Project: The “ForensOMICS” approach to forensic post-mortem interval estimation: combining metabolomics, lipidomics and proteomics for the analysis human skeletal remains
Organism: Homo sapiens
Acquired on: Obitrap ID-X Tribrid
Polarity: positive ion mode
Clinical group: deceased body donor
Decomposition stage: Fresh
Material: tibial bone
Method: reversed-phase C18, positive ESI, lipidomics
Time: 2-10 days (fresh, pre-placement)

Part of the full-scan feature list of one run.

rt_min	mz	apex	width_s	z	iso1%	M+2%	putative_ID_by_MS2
9.21	780.6727	1.2e7	7	1	55	-	C47H90NO7+
9.21	868.7246	6.0e6	17	1	62	-
9.21	813.6229	5.0e6	6	1	59	-
9.22	808.6679	6.2e7	6	1	53	27
9.22	836.6986	1.3e7	7	1	51	17
9.24	968.8102	4.5e6	21	-	-	-
9.27	939.7696	6.5e6	26	-	-	-
9.31	950.8027	3.7e7	15	1	62	30
9.31	938.7660	1.1e7	24	-	-	-
9.31	978.8333	6.1e6	14	1	61	-
9.31	753.6453	4.5e6	11	-	-	-
9.33	964.7822	1.3e7	21	1	61	-
9.33	894.7406	7.6e6	17	-	-	-
9.33	896.7550	5.8e6	27	1	72	-
9.33	972.7868	4.5e6	28	1	67	-
9.34	801.6865	1.2e7	5	1	48	15
9.34	752.6419	9.2e6	11	-	-	-
9.34	646.6152	5.4e6	5	1	44	13	Cer 42:3;O2, C42H79NO3 [M+H]+
9.39	824.6990	8.4e6	12	1	57	-
9.41	778.6574	9.6e6	11	1	53	-
9.42	740.6421	7.1e6	10	1	48	15
9.42	806.6881	5.9e6	12	1	54	-
9.44	766.6576	6.3e7	9	1	53	17
9.44	850.7145	2.3e7	11	-	-	-
9.44	795.6915	1.5e7	9	1	25	6
9.44	804.6732	4.9e6	5	1	49	-
9.44	771.6127	4.7e6	9	-	-	-
9.44	570.4592	4.3e6	15	-	-	-
9.47	851.7179	1.4e7	11	-	-	-
9.48	794.6871	3.2e7	9	-	-	-
9.48	820.7042	2.2e7	10	-	-	-
9.48	878.7441	2.1e7	17	1	55	-
9.48	818.6889	8.0e6	11	1	59	-
9.48	808.7037	5.1e6	10	1	51	-
9.48	846.7202	4.3e6	9	1	58	-
9.48	980.8145	4.2e6	19	1	81	-
9.53	792.6733	5.0e7	10	1	56	-	C48H90NO7+
9.53	876.7303	3.1e7	12	1	58	-	C53H98NO8+
9.53	821.7075	1.2e7	11	-	-	-
9.60	834.7193	7.7e6	20	1	57	-
